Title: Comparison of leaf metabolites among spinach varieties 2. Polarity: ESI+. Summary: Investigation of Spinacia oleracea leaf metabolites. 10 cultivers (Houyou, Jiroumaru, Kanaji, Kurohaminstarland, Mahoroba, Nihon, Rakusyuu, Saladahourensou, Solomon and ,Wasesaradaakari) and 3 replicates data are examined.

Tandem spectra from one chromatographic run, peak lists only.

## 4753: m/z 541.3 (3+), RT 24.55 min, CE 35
MINOR, below 20% at m/z 491.6	509.9	525.9	680.3	736.4.
MAJOR, above 20% of base peak at m/z 737.0.

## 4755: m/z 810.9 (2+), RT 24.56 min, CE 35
MINOR, below 20% at m/z 665.8	666.5	722.7	727.7	737.4	793.3	801.7	994.4	1065.5	1066.5	1164.6	1165.6	1221.6	1222.6.
MAJOR, above 20% of base peak at m/z 680.1	736.6	788.2.

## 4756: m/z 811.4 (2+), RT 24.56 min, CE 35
MINOR, below 20% at m/z 666.4	680.0	722.8	728.1	793.2	794.1	802.1	995.5	1065.5	1066.5	1164.6	1165.6	1166.6	1222.6.
MAJOR, above 20% of base peak at m/z 680.6	736.8	737.5	788.5.

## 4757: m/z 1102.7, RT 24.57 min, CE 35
MINOR, below 20% at m/z 339.2	486.2	487.4	607.4	608.4	745.4	746.4	875.2	891.6	892.5	893.5	971.4	989.6	1043.8	1083.7.
MAJOR, above 20% of base peak at m/z 485.3	647.2	648.3	665.3	666.3	1044.5	1084.6.

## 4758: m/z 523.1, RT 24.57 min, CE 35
MAJOR, above 20% of base peak at m/z 347.1.

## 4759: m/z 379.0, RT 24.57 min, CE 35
MAJOR, above 20% of base peak at m/z 310.0	311.1.

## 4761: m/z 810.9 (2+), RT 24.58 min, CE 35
MINOR, below 20% at m/z 666.1	722.6	727.7	737.5	788.2	792.8	1065.5	1164.5	1165.5	1221.6.
MAJOR, above 20% of base peak at m/z 679.9	680.5	736.6.

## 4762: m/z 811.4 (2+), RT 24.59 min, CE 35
MINOR, below 20% at m/z 666.1	681.0	722.7	723.5	727.7	728.6	788.9	793.3	794.1	801.8	994.5	1065.5	1066.5	1164.5	1165.5	1166.6	1221.6	1222.6.
MAJOR, above 20% of base peak at m/z 680.1	736.3	737.1	788.1.

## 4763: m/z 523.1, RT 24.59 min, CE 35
MAJOR, above 20% of base peak at m/z 347.1.

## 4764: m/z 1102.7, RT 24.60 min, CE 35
MINOR, below 20% at m/z 339.2	486.2	598.3	607.3	608.5	632.3	648.4	891.5	892.3	893.4	970.5	971.4	1043.4	1044.4	1083.5.
MAJOR, above 20% of base peak at m/z 485.3	647.3	665.2	666.4	1084.5.

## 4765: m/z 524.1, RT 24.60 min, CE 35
MAJOR, above 20% of base peak at m/z 347.1	348.1.

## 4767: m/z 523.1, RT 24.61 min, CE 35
MAJOR, above 20% of base peak at m/z 347.2.

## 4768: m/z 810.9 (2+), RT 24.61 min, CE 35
MINOR, below 20% at m/z 666.1	722.7	727.7	737.4	787.9	788.6	793.3	794.1	994.4	1065.5	1164.6	1165.6	1221.6	1222.7.
MAJOR, above 20% of base peak at m/z 679.8	680.5	736.6.

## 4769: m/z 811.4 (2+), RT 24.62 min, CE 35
MINOR, below 20% at m/z 666.1	667.0	681.0	722.8	727.8	728.6	788.3	788.9	793.3	794.1	802.1	1065.5	1066.6	1164.6	1165.6	1166.6	1222.6.
MAJOR, above 20% of base peak at m/z 680.2	736.8	737.5.

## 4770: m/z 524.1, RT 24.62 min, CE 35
MAJOR, above 20% of base peak at m/z 347.1	348.1.

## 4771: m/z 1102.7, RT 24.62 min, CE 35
MINOR, below 20% at m/z 339.3	485.3	486.3	598.4	607.3	608.3	745.7	875.6	891.7	892.5	893.4	970.7	989.4	1043.5	1044.6	1074.6	1083.6.
MAJOR, above 20% of base peak at m/z 647.2	648.3	665.3	666.4	1084.7.

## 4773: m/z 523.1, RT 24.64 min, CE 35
MAJOR, above 20% of base peak at m/z 347.1.

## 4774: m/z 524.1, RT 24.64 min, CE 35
MAJOR, above 20% of base peak at m/z 347.2	348.2.

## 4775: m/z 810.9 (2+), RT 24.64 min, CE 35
MINOR, below 20% at m/z 308.3	680.9	728.0	792.7	793.5	801.6	994.5	1065.5	1066.6	1165.5	1221.5	1222.6.
MAJOR, above 20% of base peak at m/z 666.1	680.1	722.7	736.3	737.0	788.1	1164.6.

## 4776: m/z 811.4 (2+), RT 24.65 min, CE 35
MINOR, below 20% at m/z 666.2	679.9	722.8	787.9	788.5	789.2	793.2	794.1	802.0	1065.6	1066.5	1164.6	1165.5	1166.7	1221.5	1222.6.
MAJOR, above 20% of base peak at m/z 680.5	736.7	737.5.

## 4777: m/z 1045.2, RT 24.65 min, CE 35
MINOR, below 20% at m/z 868.4	899.6.
MAJOR, above 20% of base peak at m/z 636.6	1004.1	1032.4.

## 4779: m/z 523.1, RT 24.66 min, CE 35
MAJOR, above 20% of base peak at m/z 347.2.

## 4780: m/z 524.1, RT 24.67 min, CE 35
MAJOR, above 20% of base peak at m/z 347.2	348.2.

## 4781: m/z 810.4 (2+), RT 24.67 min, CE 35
MINOR, below 20% at m/z 666.2	722.7	737.4	793.3	1065.4	1164.5	1165.6	1221.6.
MAJOR, above 20% of base peak at m/z 679.8	680.5	736.6	788.1.

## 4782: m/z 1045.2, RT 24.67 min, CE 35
MAJOR, above 20% of base peak at m/z 1027.5.

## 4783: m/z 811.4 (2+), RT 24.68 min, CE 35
MINOR, below 20% at m/z 665.8	666.6	681.0	722.8	727.8	789.0	793.6	801.8	1065.5	1164.6	1165.6	1166.6	1221.6	1222.6.
MAJOR, above 20% of base peak at m/z 680.1	736.7	737.5	788.2.

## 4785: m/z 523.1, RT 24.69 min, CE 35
MAJOR, above 20% of base peak at m/z 347.1.

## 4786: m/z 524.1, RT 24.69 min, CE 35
MAJOR, above 20% of base peak at m/z 347.1	348.1.

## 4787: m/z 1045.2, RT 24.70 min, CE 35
MAJOR, above 20% of base peak at m/z 647.9	901.3	989.2	1013.0.

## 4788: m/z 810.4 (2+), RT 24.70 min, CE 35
MINOR, below 20% at m/z 456.4	665.8	666.4	681.0	727.7	792.9	793.7	801.8	994.6	1065.5	1066.5	1165.6	1221.6	1222.6.
MAJOR, above 20% of base peak at m/z 680.0	722.7	736.3	737.0	788.1	1164.6.

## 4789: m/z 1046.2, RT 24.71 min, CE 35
MINOR, below 20% at m/z 538.5	690.5	737.7	932.4.
MAJOR, above 20% of base peak at m/z 879.1	988.8	1017.1.

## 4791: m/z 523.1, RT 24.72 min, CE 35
MAJOR, above 20% of base peak at m/z 347.1.

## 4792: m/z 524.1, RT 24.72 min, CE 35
MAJOR, above 20% of base peak at m/z 347.2	348.2.

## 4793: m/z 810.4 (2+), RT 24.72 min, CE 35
MINOR, below 20% at m/z 723.5	727.6	788.9	793.2	794.0	801.8	994.6	995.6	1065.5	1066.5	1165.5	1166.6	1221.5	1222.7.
MAJOR, above 20% of base peak at m/z 666.1	679.8	680.5	722.7	736.3	737.0	788.0	1164.5.

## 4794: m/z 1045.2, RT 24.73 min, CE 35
MAJOR, above 20% of base peak at m/z 485.7	832.3	842.4	869.1	1000.5	1013.3.

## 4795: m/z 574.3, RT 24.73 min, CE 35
MINOR, below 20% at m/z 247.0	258.7	262.2	292.9	332.4	392.1	399.2	426.6	427.3	428.0	485.9	511.1	529.1	530.3	539.0	542.4	556.3.
MAJOR, above 20% of base peak at m/z 229.1	265.0	295.0	424.6	445.3.

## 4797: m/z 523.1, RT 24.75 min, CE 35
MAJOR, above 20% of base peak at m/z 347.1.

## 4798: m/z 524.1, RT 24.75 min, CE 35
MAJOR, above 20% of base peak at m/z 347.2	348.2.

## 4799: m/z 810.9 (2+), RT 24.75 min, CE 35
MINOR, below 20% at m/z 666.1	727.5	728.2	793.3	794.1	801.7	994.5	995.6	1065.4	1066.5	1165.6	1221.6	1222.6.
MAJOR, above 20% of base peak at m/z 680.2	722.6	736.4	737.0	788.1	1164.6.

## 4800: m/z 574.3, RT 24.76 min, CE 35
MINOR, below 20% at m/z 229.0	247.0	259.0	263.1	292.9	424.4	425.0	426.7	427.3	435.3	445.2	500.4	510.8	544.1	545.4	556.2.
MAJOR, above 20% of base peak at m/z 265.1	295.1.

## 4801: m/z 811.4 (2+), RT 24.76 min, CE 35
MINOR, below 20% at m/z 666.1	722.5	723.1	727.8	737.5	788.3	789.2	793.7	802.1	994.4	1065.5	1066.5	1164.6	1165.5	1221.6	1222.6.
MAJOR, above 20% of base peak at m/z 679.9	680.5	736.7.

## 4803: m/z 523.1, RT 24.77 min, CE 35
MAJOR, above 20% of base peak at m/z 347.1.

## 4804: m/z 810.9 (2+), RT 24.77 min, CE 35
MINOR, below 20% at m/z 666.1	681.0	722.6	737.5	793.1	1065.5	1165.6	1221.6.
MAJOR, above 20% of base peak at m/z 680.1	736.6	788.1	1164.6.

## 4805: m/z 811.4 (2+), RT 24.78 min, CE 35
MINOR, below 20% at m/z 666.2	681.1	723.0	788.3	789.1	793.2	794.0	801.8	1065.5	1066.6	1164.6	1165.5	1166.6	1222.6.
MAJOR, above 20% of base peak at m/z 680.2	736.7	737.6.

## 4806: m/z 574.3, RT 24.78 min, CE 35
MINOR, below 20% at m/z 258.9	277.1	294.0	352.2	425.1	426.7	427.5	428.3	442.0	456.5	457.9	528.4	542.6	547.3.
MAJOR, above 20% of base peak at m/z 229.0	249.2	265.1	293.2	295.0	424.3	445.3	556.6.

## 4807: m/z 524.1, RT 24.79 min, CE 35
MAJOR, above 20% of base peak at m/z 347.2	348.2.

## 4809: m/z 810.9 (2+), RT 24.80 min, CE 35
MINOR, below 20% at m/z 308.3	666.1	681.0	727.7	788.0	788.6	793.2	794.1	801.7	994.4	1065.5	1066.6	1165.5	1221.6	1222.6.
MAJOR, above 20% of base peak at m/z 680.1	722.7	736.3	737.0	1164.6.

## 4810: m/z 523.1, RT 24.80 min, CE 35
MAJOR, above 20% of base peak at m/z 347.1.

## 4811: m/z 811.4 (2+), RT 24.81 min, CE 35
MINOR, below 20% at m/z 666.2	667.0	681.1	722.8	723.5	788.4	789.0	793.2	794.1	802.1	1065.5	1066.4	1164.6	1165.6	1166.6	1222.6.
MAJOR, above 20% of base peak at m/z 680.2	736.8	737.5.

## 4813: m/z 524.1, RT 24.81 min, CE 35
MAJOR, above 20% of base peak at m/z 347.1	348.1.

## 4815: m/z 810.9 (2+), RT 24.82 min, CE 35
MINOR, below 20% at m/z 680.9	727.7	787.9	788.5	793.2	794.2	801.8	994.5	1065.5	1066.4	1165.5	1166.6	1221.6	1222.5.
MAJOR, above 20% of base peak at m/z 666.1	680.0	722.7	736.3	737.0	1164.5.

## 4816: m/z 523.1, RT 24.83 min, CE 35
MAJOR, above 20% of base peak at m/z 347.2.

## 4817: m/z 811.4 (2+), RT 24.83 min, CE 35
MINOR, below 20% at m/z 666.2	667.0	681.1	722.5	723.2	727.7	787.8	793.3	794.1	801.8	1065.5	1066.4	1164.5	1165.5	1166.5	1221.6	1222.5.
MAJOR, above 20% of base peak at m/z 680.2	736.6	737.5	788.7.

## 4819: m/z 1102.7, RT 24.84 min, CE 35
MINOR, below 20% at m/z 339.2	391.4	487.3	504.4	536.4	607.3	608.4	746.4	875.7	892.3	971.6	989.4	1043.5	1083.9.
MAJOR, above 20% of base peak at m/z 485.4	486.3	647.3	648.4	665.3	666.3	1044.5	1084.7.

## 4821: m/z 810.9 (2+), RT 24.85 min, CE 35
MINOR, below 20% at m/z 666.1	681.0	722.6	737.4	788.3	793.1	1065.5	1066.6	1164.6	1165.6	1221.5.
MAJOR, above 20% of base peak at m/z 680.1	736.6.

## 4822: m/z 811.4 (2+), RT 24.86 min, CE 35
MINOR, below 20% at m/z 665.8	666.5	681.0	722.7	728.1	737.6	789.0	793.5	801.8	1065.6	1066.5	1164.5	1165.6	1221.6	1222.6.
MAJOR, above 20% of base peak at m/z 680.1	736.7	788.2.

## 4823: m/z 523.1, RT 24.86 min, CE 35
MAJOR, above 20% of base peak at m/z 347.1.

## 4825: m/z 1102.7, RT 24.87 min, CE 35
MINOR, below 20% at m/z 339.3	486.3	487.4	514.4	598.3	607.5	608.4	648.3	745.3	891.2	892.3	893.5	971.4	988.5	1043.4	1044.5	1083.6.
MAJOR, above 20% of base peak at m/z 485.4	647.3	665.3	666.3	1084.6.

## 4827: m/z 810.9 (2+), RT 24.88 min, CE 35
MINOR, below 20% at m/z 666.1	722.6	727.7	737.4	788.1	788.9	793.2	801.8	1065.4	1066.4	1164.6	1165.6	1221.6.
MAJOR, above 20% of base peak at m/z 679.8	680.5	736.6.

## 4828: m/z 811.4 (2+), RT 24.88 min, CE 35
MINOR, below 20% at m/z 666.2	681.0	722.7	723.4	727.8	728.6	789.0	793.6	801.8	994.4	1065.6	1066.5	1165.6	1166.6	1221.6	1222.6.
MAJOR, above 20% of base peak at m/z 680.2	736.3	737.0	788.1	1164.6.
